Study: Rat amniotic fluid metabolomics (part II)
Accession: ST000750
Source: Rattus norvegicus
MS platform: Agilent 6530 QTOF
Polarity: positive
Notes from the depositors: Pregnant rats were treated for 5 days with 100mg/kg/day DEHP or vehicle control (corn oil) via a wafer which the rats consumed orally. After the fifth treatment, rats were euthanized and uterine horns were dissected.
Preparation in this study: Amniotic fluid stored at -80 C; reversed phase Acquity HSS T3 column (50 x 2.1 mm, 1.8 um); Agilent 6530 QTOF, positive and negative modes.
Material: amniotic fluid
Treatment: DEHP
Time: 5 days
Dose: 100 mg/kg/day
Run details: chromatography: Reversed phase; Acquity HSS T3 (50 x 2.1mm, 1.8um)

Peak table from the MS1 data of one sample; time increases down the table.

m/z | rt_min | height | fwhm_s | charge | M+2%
265.178 | 15.54 | 5.4e3 | 7 | 1 | -
214.918 | 15.54 | 2.2e3 | 50 | - | -
85.964 | 15.54 | 1.8e3 | 131 | - | -
273.111 | 15.55 | 2.6e3 | 7 | - | -
129.028 | 15.55 | 2.3e3 | 17 | - | -
136.042 | 15.56 | 2.1e3 | 15 | - | -
149.004 | 15.64 | 2.1e3 | 15 | - | -
315.134 | 15.65 | 2.1e3 | 2 | - | -
133.974 | 15.66 | 1.8e3 | 128 | - | -
200.024 | 15.71 | 2.4e3 | 119 | - | -
261.097 | 15.76 | 1.9e3 | 5 | - | -
151.036 | 15.77 | 2.8e3 | 199 | - | -
247.132 | 15.78 | 2.3e3 | 7 | - | -
140.962 | 15.78 | 1.9e3 | 6 | - | -
143.105 | 15.79 | 2.2e3 | 7 | - | -
194.558 | 15.80 | 5.9e3 | 5 | 2 | -
347.081 | 15.80 | 3.5e3 | 5 | 1 | -
237.147 | 15.80 | 2.5e3 | 7 | 1 | -
174.044 | 15.80 | 2.3e3 | 5 | 2 | -
143.108 | 15.80 | 2.2e3 | 6 | - | -
149.021 | 15.81 | 3.8e3 | 4 | - | -
140.993 | 15.83 | 2.7e3 | 10 | - | -
162.087 | 15.85 | 2.8e3 | 5 | - | -
141.574 | 15.85 | 2.6e3 | 5 | - | -
282.142 | 15.86 | 3.0e3 | 5 | - | -
317.136 | 15.88 | 2.8e3 | 3 | 1 | -
223.133 | 15.89 | 5.0e3 | 7 | - | -
186.992 | 15.92 | 2.9e3 | 4 | - | -
129.025 | 15.93 | 2.4e3 | 19 | - | -
225.148 | 15.95 | 2.0e3 | 4 | - | -
168.985 | 15.96 | 4.2e3 | 330 | - | -
247.131 | 15.97 | 4.8e3 | 6 | - | -
223.123 | 15.97 | 3.6e3 | 9 | - | -
225.147 | 15.97 | 2.4e3 | 8 | - | -
140.993 | 16.00 | 3.2e3 | 17 | - | -
168.017 | 16.01 | 2.3e3 | 32 | - | -
923.014 | 16.02 | 3.1e3 | 17 | 1 | -
144.984 | 16.04 | 3.0e3 | 90 | - | -
214.917 | 16.06 | 2.1e3 | 19 | - | -
265.178 | 16.07 | 3.4e3 | 5 | - | -
140.962 | 16.08 | 2.1e3 | 16 | - | -
186.989 | 16.11 | 3.9e3 | 37 | - | -
140.990 | 16.11 | 2.8e3 | 4 | - | -
170.989 | 16.12 | 1.8e3 | 8 | - | -
139.967 | 16.14 | 2.8e3 | 109 | - | -
312.149 | 16.15 | 4.3e3 | 6 | 1 | -
266.156 | 16.15 | 2.5e3 | 8 | - | -
268.189 | 16.16 | 4.9e3 | 6 | - | -
133.576 | 16.16 | 2.6e3 | 7 | - | -
161.097 | 16.16 | 4.7e3 | 7 | 2 | -
154.088 | 16.16 | 2.1e3 | 5 | - | -
298.180 | 16.16 | 1.9e3 | 7 | - | -
211.168 | 16.17 | 2.0e3 | 7 | - | -
477.369 | 16.17 | 1.9e3 | 6 | 1 | -
140.585 | 16.18 | 1.9e3 | 6 | - | -
140.989 | 16.21 | 3.1e3 | 13 | - | -
183.081 | 16.21 | 2.4e3 | 7 | - | -
200.023 | 16.21 | 2.2e3 | 5 | - | -
186.990 | 16.26 | 3.2e3 | 4 | - | -
143.032 | 16.27 | 2.9e3 | 155 | - | -
96.962 | 16.28 | 4.6e3 | 648 | - | -
156.990 | 16.28 | 2.0e3 | 38 | - | -
173.975 | 16.31 | 2.1e3 | 22 | - | -
144.983 | 16.32 | 2.6e3 | 7 | - | -
136.040 | 16.33 | 2.0e3 | 34 | - | -
129.027 | 16.34 | 2.9e3 | 13 | - | -
168.018 | 16.35 | 2.0e3 | 12 | - | -
149.005 | 16.39 | 1.9e3 | 65 | - | -
239.160 | 16.40 | 1.8e3 | 5 | - | -
222.958 | 16.41 | 2.1e3 | 9 | - | -
441.189 | 16.42 | 3.0e3 | 5 | 1 | -
170.992 | 16.44 | 1.9e3 | 10 | - | -
140.962 | 16.45 | 2.1e3 | 14 | - | -
409.164 | 16.49 | 8.8e3 | 4 | 1 | -
156.991 | 16.50 | 2.1e3 | 19 | - | -
168.015 | 16.51 | 2.1e3 | 6 | - | -
289.177 | 16.52 | 3.0e3 | 6 | - | -
142.967 | 16.56 | 6.3e3 | 522 | - | -
224.097 | 16.57 | 3.7e3 | 5 | - | -
271.090 | 16.58 | 1.9e3 | 4 | - | -
170.993 | 16.59 | 1.8e3 | 3 | - | -
129.026 | 16.61 | 2.5e3 | 7 | - | -
329.137 | 16.61 | 8.0e3 | 4 | 1 | -
140.993 | 16.61 | 3.2e3 | 9 | - | -
144.984 | 16.66 | 3.0e3 | 42 | - | -
136.040 | 16.66 | 1.9e3 | 5 | - | -
173.975 | 16.66 | 1.9e3 | 10 | - | -
140.989 | 16.69 | 3.0e3 | 6 | - | -
178.123 | 16.69 | 1.9e3 | 35 | - | -
343.154 | 16.70 | 3.4e3 | 5 | 1 | -
235.161 | 16.70 | 2.4e3 | 3 | - | -
129.028 | 16.71 | 2.5e3 | 7 | - | -
156.992 | 16.73 | 1.8e3 | 11 | - | -
257.116 | 16.75 | 4.5e3 | 7 | 1 | -
299.160 | 16.76 | 2.5e3 | 6 | - | -
365.172 | 16.76 | 3.5e3 | 6 | - | -
923.013 | 16.79 | 1.9e3 | 61 | - | -
173.975 | 16.80 | 1.9e3 | 30 | - | -
140.993 | 16.81 | 3.2e3 | 4 | - | -
129.027 | 16.84 | 3.0e3 | 30 | - | -
